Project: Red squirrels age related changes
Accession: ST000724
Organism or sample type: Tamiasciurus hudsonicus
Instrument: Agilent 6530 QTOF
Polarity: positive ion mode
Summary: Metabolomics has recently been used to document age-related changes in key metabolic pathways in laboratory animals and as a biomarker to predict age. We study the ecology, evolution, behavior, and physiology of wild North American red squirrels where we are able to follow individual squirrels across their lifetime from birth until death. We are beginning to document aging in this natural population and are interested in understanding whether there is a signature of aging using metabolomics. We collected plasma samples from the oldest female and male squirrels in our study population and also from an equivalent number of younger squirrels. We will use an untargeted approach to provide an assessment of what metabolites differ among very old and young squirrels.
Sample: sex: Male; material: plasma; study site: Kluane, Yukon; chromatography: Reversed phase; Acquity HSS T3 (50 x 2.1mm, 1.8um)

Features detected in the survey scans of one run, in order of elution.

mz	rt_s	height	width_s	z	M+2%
835.573	1422	4.0e3	14	-	-
904.729	1422	3.2e3	13	-	-
843.049	1422	3.1e3	10	-	-
854.584	1422	1.3e4	12	1	-
890.558	1422	5.9e3	13	1	48
841.054	1422	4.0e3	5	-	-
517.387	1422	3.7e3	7	-	-
881.538	1422	3.5e3	9	-	-
891.555	1422	3.4e3	7	1	-
832.600	1423	1.9e4	8	1	-
630.448	1423	1.2e4	4	-	-
631.465	1423	4.7e3	3	-	-
441.772	1423	5.6e3	13	2	-
829.041	1423	4.7e3	6	-	-
904.517	1423	3.2e3	9	-	-
323.710	1423	3.2e3	4	-	-
427.756	1424	7.3e3	10	-	-
507.364	1424	6.5e3	12	-	-
418.759	1424	5.8e3	4	2	-
902.515	1424	4.7e3	9	-	-
539.374	1424	4.1e3	4	-	-
819.037	1424	3.3e3	8	-	-
433.780	1424	5.2e3	11	2	-
870.572	1425	5.7e3	3	1	-
817.597	1425	5.3e3	5	-	-
784.562	1425	8.1e3	10	-	-
726.544	1425	3.3e3	5	1	76
370.257	1426	1.1e4	4	2	-
431.765	1426	6.0e3	7	2	-
863.562	1426	4.4e3	11	-	-
379.243	1426	4.3e3	4	2	-
720.521	1426	3.8e3	4	-	-
770.037	1426	5.0e3	3	2	-
782.544	1426	4.2e3	8	-	-
506.361	1427	2.1e4	11	-	-
351.147	1427	1.1e4	10	-	-
497.363	1427	9.8e3	4	1	-
641.405	1427	8.0e3	4	1	17
841.042	1427	3.4e3	7	-	-
475.377	1427	3.2e3	2	-	-
832.045	1427	3.2e3	8	-	-
820.050	1427	1.2e4	4	1	19
778.541	1427	8.3e3	11	1	-
927.531	1427	7.6e3	12	-	-
758.540	1427	6.9e3	10	1	-
428.756	1427	5.8e3	10	2	-
829.032	1427	5.6e3	5	1	-
353.146	1427	5.1e3	9	-	-
941.512	1427	3.3e3	12	-	-
292.121	1427	3.3e3	5	-	-
853.568	1428	4.2e3	3	-	-
774.560	1428	1.6e4	3	1	-
805.607	1428	7.8e3	7	-	-
385.346	1428	7.7e3	3	1	-
743.566	1429	1.2e4	4	1	22
625.411	1429	6.4e3	3	1	-
380.267	1429	5.6e3	4	-	-
731.567	1429	4.9e3	4	1	-
880.537	1429	4.6e3	8	-	-
433.776	1429	4.1e3	7	-	-
101.965	1429	5.8e3	19	-	-
174.958	1429	5.2e3	17	-	-
142.991	1429	5.2e3	20	-	-
186.981	1430	1.5e4	20	1	16
631.492	1430	6.2e3	5	1	24
870.594	1430	3.8e3	7	1	-
738.543	1430	3.2e3	3	-	-
145.955	1430	1.7e4	29	-	-
99.969	1430	1.5e4	19	-	-
673.503	1430	1.5e4	3	1	-
776.572	1430	1.3e4	4	1	-
852.600	1430	1.1e4	7	1	-
896.769	1430	8.4e3	7	1	27
182.969	1430	5.8e3	21	-	-
677.556	1430	4.1e3	3	-	-
904.738	1430	4.0e3	4	1	41
167.010	1430	4.0e3	19	-	-
675.523	1430	3.5e3	7	-	-
147.953	1430	3.1e3	21	-	-
126.986	1430	3.0e3	19	-	-
133.930	1430	3.0e3	7	-	-
140.995	1431	1.3e4	20	-	-
141.960	1431	1.2e4	19	-	-
830.616	1431	9.8e3	6	-	-
127.957	1431	8.2e3	19	-	-
879.740	1431	7.7e3	21	1	36
821.556	1431	5.9e3	5	-	-
878.587	1431	3.3e3	6	-	-
807.568	1431	3.3e3	11	-	-
810.590	1431	1.6e4	7	1	-
788.606	1431	1.3e4	2	1	-
173.962	1431	6.7e3	21	-	-
116.986	1431	4.8e3	18	-	-
159.982	1431	4.8e3	18	-	-
440.765	1431	3.5e3	5	-	-
364.258	1432	1.7e4	4	2	-
741.553	1432	8.1e3	3	-	-
742.547	1432	5.7e3	4	-	-
723.541	1432	5.0e3	3	-	-
837.580	1432	4.7e3	6	-	-
393.758	1432	4.5e3	4	-	-
433.278	1432	3.7e3	5	-	-
373.246	1432	3.6e3	3	-	-
559.400	1432	3.5e3	3	2	-
813.604	1432	3.4e3	5	-	-
138.972	1432	3.3e3	20	-	-
773.540	1432	3.3e3	3	-	-
769.530	1432	3.1e3	4	-	-
719.571	1433	1.9e4	4	1	-
825.594	1433	1.4e4	3	-	-
899.713	1433	1.4e4	6	1	-
453.335	1433	1.0e4	6	1	-
481.371	1433	7.8e3	3	-	-
877.720	1433	5.1e3	8	1	-
907.770	1433	4.7e3	6	1	37
369.351	1433	4.5e3	18	1	-
657.507	1433	1.4e4	5	1	16
756.540	1433	4.4e3	8	-	-
459.386	1433	3.7e3	3	-	-
762.563	1433	3.5e3	6	-	-
675.517	1433	3.2e3	7	-	-
189.638	1434	8.5e3	3	-	-
728.567	1434	5.1e3	3	-	-
617.514	1434	3.2e3	7	1	-
293.179	1434	2.0e4	3	2	-
620.492	1434	1.5e4	3	1	-
585.359	1434	1.1e4	3	1	22
322.679	1434	8.2e3	3	2	-
442.322	1434	6.5e3	3	-	-
74.097	1434	4.7e3	3	-	-
516.367	1434	3.9e3	3	-	-
819.586	1434	3.7e3	8	-	-
766.538	1434	3.6e3	12	1	-
323.678	1434	3.6e3	3	-	-
911.148	1434	3.2e3	2	-	-
849.058	1435	1.7e4	3	1	-
754.539	1435	1.7e4	6	1	-
566.875	1435	9.3e3	3	-	-
578.449	1435	8.9e3	3	1	-
575.361	1435	7.6e3	3	2	-
649.330	1435	7.3e3	4	1	52
434.144	1435	5.2e3	4	1	-
313.691	1435	4.7e3	5	-	-
848.057	1435	4.7e3	2	-	-
688.334	1435	4.4e3	3	1	-
576.861	1435	3.9e3	3	-	-
841.064	1435	1.9e4	3	2	-
843.054	1435	4.6e3	2	-	-
971.160	1436	3.4e3	3	2	-
590.477	1436	3.4e3	7	-	-
537.416	1436	3.2e3	5	-	-
825.070	1436	2.0e4	4	2	-
846.610	1436	6.0e3	6	-	-
827.058	1436	5.7e3	3	1	-
963.171	1436	5.6e3	3	2	-
562.449	1436	4.2e3	5	1	-
622.480	1436	3.9e3	5	1	-
950.149	1436	3.5e3	4	2	-
567.869	1436	3.5e3	6	-	-
558.377	1437	1.1e4	5	2	-
826.065	1437	1.1e4	3	-	-
672.336	1437	8.6e3	4	1	-
626.331	1437	4.6e3	6	1	35
916.535	1437	4.6e3	2	1	-
952.656	1437	3.1e3	4	2	-
568.367	1437	4.1e3	4	2	-
550.385	1438	1.5e4	3	2	-
559.372	1438	9.5e3	4	2	-
940.149	1438	7.9e3	4	2	-
752.527	1438	4.5e3	7	1	-
742.538	1438	1.8e4	4	1	22
633.334	1438	9.7e3	5	1	48
314.682	1438	7.7e3	5	2	-
431.355	1438	5.7e3	3	-	-
631.342	1438	3.4e3	5	1	-
305.695	1438	3.1e3	5	-	-
615.359	1439	6.2e3	4	1	-
453.336	1439	4.8e3	5	1	-
715.573	1439	8.2e3	5	1	16
674.951	1439	5.8e3	4	2	-
764.524	1439	4.0e3	4	1	-
682.946	1439	3.5e3	3	2	-
418.742	1440	5.4e3	4	2	-
799.548	1440	4.2e3	4	-	-
738.518	1440	3.8e3	5	1	-
615.264	1440	3.6e3	4	-	-
502.334	1440	3.1e3	5	1	-
870.546	1441	3.6e3	4	1	-
830.611	1441	6.6e3	4	-	-
101.965	1441	5.9e3	7	-	-
182.969	1441	5.9e3	7	-	-
126.986	1441	3.5e3	7	-	-
138.972	1441	3.1e3	7	-	-
820.559	1441	3.1e3	8	-	-
174.958	1442	5.2e3	6	-	-
673.502	1442	3.7e3	4	-	-
176.954	1442	3.4e3	6	-	-
145.954	1442	1.8e4	7	1	14
99.969	1442	1.5e4	7	-	-
655.492	1442	1.3e4	3	1	17
141.960	1442	1.1e4	7	-	-
420.775	1442	9.8e3	4	2	-
127.957	1442	8.7e3	7	-	-
629.477	1442	7.6e3	4	1	-
896.766	1442	5.8e3	4	1	-
877.723	1442	5.7e3	5	1	-
879.737	1442	5.4e3	6	-	-
142.990	1442	5.3e3	7	-	-
116.986	1442	5.1e3	7	-	-
369.352	1442	4.1e3	6	-	-
167.010	1442	4.1e3	7	-	-
907.769	1442	4.1e3	4	1	-
840.580	1442	3.8e3	7	1	-
671.572	1442	3.4e3	5	1	-
432.774	1442	3.1e3	6	-	-
848.579	1443	2.1e4	5	1	-
140.996	1443	1.3e4	7	-	-
850.594	1443	1.3e4	5	1	-
854.580	1443	6.8e3	4	1	-
173.962	1443	6.6e3	7	-	-
832.578	1443	5.5e3	3	-	-
159.983	1443	4.9e3	7	-	-
506.361	1443	3.9e3	5	-	-
894.747	1443	3.8e3	5	1	-
876.570	1443	3.7e3	3	1	-
812.582	1443	3.5e3	4	-	-
808.581	1443	8.8e3	7	1	79
691.574	1443	4.3e3	3	-	-
793.546	1444	4.6e3	7	-	-
402.264	1445	4.2e3	6	2	-
757.037	1445	3.2e3	4	-	-
731.533	1445	1.2e4	5	2	-
798.511	1445	1.1e4	5	-	-
776.578	1445	8.7e3	5	-	-
184.075	1445	3.1e3	4	-	-
381.250	1446	6.7e3	6	2	-
184.072	1446	3.4e3	6	-	-
728.552	1446	6.3e3	6	1	-
728.033	1446	3.9e3	5	-	-
731.032	1446	3.3e3	5	-	-
400.764	1447	1.9e4	6	2	-
380.251	1447	1.5e4	6	2	-
401.763	1447	9.4e3	6	-	-
800.563	1447	5.4e3	7	-	-
397.263	1447	4.0e3	6	-	-
831.571	1447	1.1e4	6	-	-
379.251	1447	5.0e3	6	2	-
399.763	1447	4.8e3	7	-	-
802.569	1448	2.1e4	4	1	-
846.559	1448	1.0e4	5	1	-
852.554	1448	9.3e3	4	1	-
787.537	1448	5.5e3	3	-	-
805.513	1448	4.0e3	3	-	-
786.565	1448	3.4e3	4	-	-
790.535	1449	1.3e4	4	1	27
848.574	1449	1.1e4	4	1	-
901.722	1449	9.3e3	4	1	24
553.389	1449	4.4e3	4	-	-
403.755	1449	3.2e3	4	2	-
899.708	1449	9.0e3	4	1	-
655.489	1449	6.7e3	4	1	-
774.040	1449	5.1e3	4	2	-
174.958	1449	3.7e3	5	-	-
706.549	1450	8.7e3	3	-	-
431.751	1450	4.7e3	3	2	-
826.039	1450	4.3e3	4	-	-
707.544	1450	3.6e3	3	-	-
794.541	1450	3.6e3	6	-	-
361.168	1450	3.4e3	3	-	-
432.759	1450	3.3e3	4	-	-
816.554	1450	4.4e3	3	2	-
822.544	1450	4.1e3	3	-	-
616.260	1450	3.0e3	3	-	-
502.330	1451	1.1e4	10	1	8
391.754	1451	5.7e3	3	2	-
813.543	1451	5.5e3	3	2	-
801.030	1451	4.4e3	4	-	-
764.527	1451	4.0e3	3	1	-
775.530	1452	3.4e3	2	-	-
786.576	1453	4.4e3	9	-	-
785.029	1453	3.3e3	4	-	-
407.244	1453	3.3e3	8	-	-
788.536	1454	1.2e4	7	2	-
740.529	1454	1.1e4	5	1	18
810.538	1454	5.9e3	9	1	-
797.520	1454	5.5e3	4	2	-
285.133	1454	3.6e3	9	2	-
397.754	1455	2.0e4	8	2	-
406.741	1455	6.2e3	7	-	-
407.739	1455	3.2e3	7	2	-
775.048	1455	3.2e3	11	-	-
776.544	1455	3.2e3	10	-	-
802.556	1455	6.8e3	4	-	-
337.167	1455	6.4e3	9	1	40
792.038	1455	5.6e3	8	-	-
762.521	1455	4.9e3	4	-	-
418.749	1455	3.7e3	12	2	-
751.573	1456	1.6e4	4	1	16
384.272	1456	6.4e3	4	2	-
615.262	1456	6.5e3	10	1	-
367.336	1456	4.7e3	4	1	-
145.954	1457	1.6e4	10	-	-
141.959	1457	1.0e4	10	-	-
127.957	1457	8.3e3	10	-	-
173.962	1457	5.7e3	10	-	-
116.986	1457	4.5e3	9	-	-
159.982	1457	4.5e3	10	-	-
824.561	1457	4.5e3	8	1	-
174.958	1457	3.9e3	9	-	-
878.562	1457	3.3e3	3	1	46
369.352	1457	3.3e3	10	1	-
899.709	1457	1.4e4	5	1	-
140.995	1457	1.1e4	10	-	-
856.576	1457	5.9e3	9	1	-
101.965	1457	5.3e3	9	-	-
850.589	1457	5.3e3	6	1	40
182.968	1457	5.0e3	11	-	-
142.990	1457	4.5e3	10	-	-
167.009	1457	4.2e3	9	-	-
872.543	1457	4.0e3	7	1	-
749.614	1457	3.8e3	4	-	-
866.525	1457	3.6e3	12	1	-
716.557	1457	3.1e3	4	-	-
862.522	1457	3.1e3	5	1	-
754.536	1458	1.7e4	4	1	-
99.969	1458	1.3e4	10	-	-
794.563	1458	7.2e3	8	1	44
385.755	1458	4.4e3	4	2	-
862.511	1458	3.4e3	5	-	-
877.721	1458	3.1e3	10	-	-
766.562	1458	7.5e3	5	1	-
182.971	1458	4.3e3	11	-	-
884.498	1458	3.7e3	13	1	63
792.550	1459	1.1e4	7	1	-
372.273	1459	1.1e4	4	2	-
763.047	1459	4.9e3	4	2	-
827.595	1459	5.9e3	9	-	-
848.571	1459	4.7e3	9	-	-
617.277	1459	3.8e3	6	1	-
419.749	1460	9.5e3	15	2	-
420.749	1460	5.2e3	13	2	-
504.346	1460	4.7e3	5	1	-
822.534	1460	4.3e3	10	2	-
422.762	1461	2.0e4	4	2	-
813.541	1461	8.8e3	5	2	-
816.561	1461	6.6e3	8	-	-
817.048	1461	4.8e3	5	-	-
825.548	1461	4.1e3	5	2	-
431.751	1461	3.5e3	5	-	-
854.568	1462	1.8e4	4	1	-
764.525	1462	9.5e3	3	1	-
435.769	1462	4.1e3	4	2	-
741.557	1462	3.9e3	3	-	-
835.555	1462	3.2e3	10	-	-
378.272	1462	8.8e3	3	2	-
827.044	1462	3.6e3	6	1	-
423.768	1463	1.1e4	4	2	-
817.558	1463	5.4e3	8	2	-
814.547	1463	7.5e3	6	2	-
823.537	1463	5.5e3	7	2	-
432.757	1463	4.8e3	5	2	-
418.748	1463	4.7e3	3	-	-
432.258	1463	3.4e3	7	-	-
801.541	1464	1.7e4	3	2	-
478.330	1464	1.3e4	6	1	8
811.022	1464	7.4e3	4	1	25
361.168	1464	6.6e3	3	-	-
591.262	1464	6.2e3	7	1	-
812.553	1464	3.2e3	12	-	-
811.030	1464	7.0e3	4	1	26
790.040	1465	8.6e3	3	-	-
786.569	1465	5.5e3	3	-	-
720.556	1465	5.6e3	4	1	-
740.528	1465	3.7e3	2	1	-
399.261	1466	4.8e3	4	2	-
799.026	1466	3.7e3	3	2	-
716.524	1470	6.1e3	4	-	-
381.352	1470	4.1e3	4	1	-
777.541	1471	2.1e4	4	2	-
786.533	1471	9.7e3	3	2	-
478.330	1471	1.3e4	4	1	-
337.168	1471	8.2e3	11	1	43
407.749	1471	6.6e3	4	2	-
591.263	1471	6.5e3	5	1	-
406.748	1471	5.3e3	5	2	-
420.260	1471	4.7e3	5	-	-
797.580	1471	3.7e3	5	-	-
408.746	1471	3.2e3	5	2	-
792.583	1472	1.8e4	3	1	31
805.556	1472	9.3e3	4	2	-
145.954	1472	7.4e3	4	-	-
99.969	1472	6.0e3	4	-	-
141.959	1472	5.6e3	5	-	-
814.566	1472	4.4e3	4	-	-
143.959	1472	1.9e4	4	-	-
184.985	1472	1.6e4	4	1	39
168.982	1472	1.3e4	4	1	5
84.960	1472	1.1e4	5	-	-
802.550	1472	1.1e4	3	2	-
743.603	1472	6.0e3	3	1	-
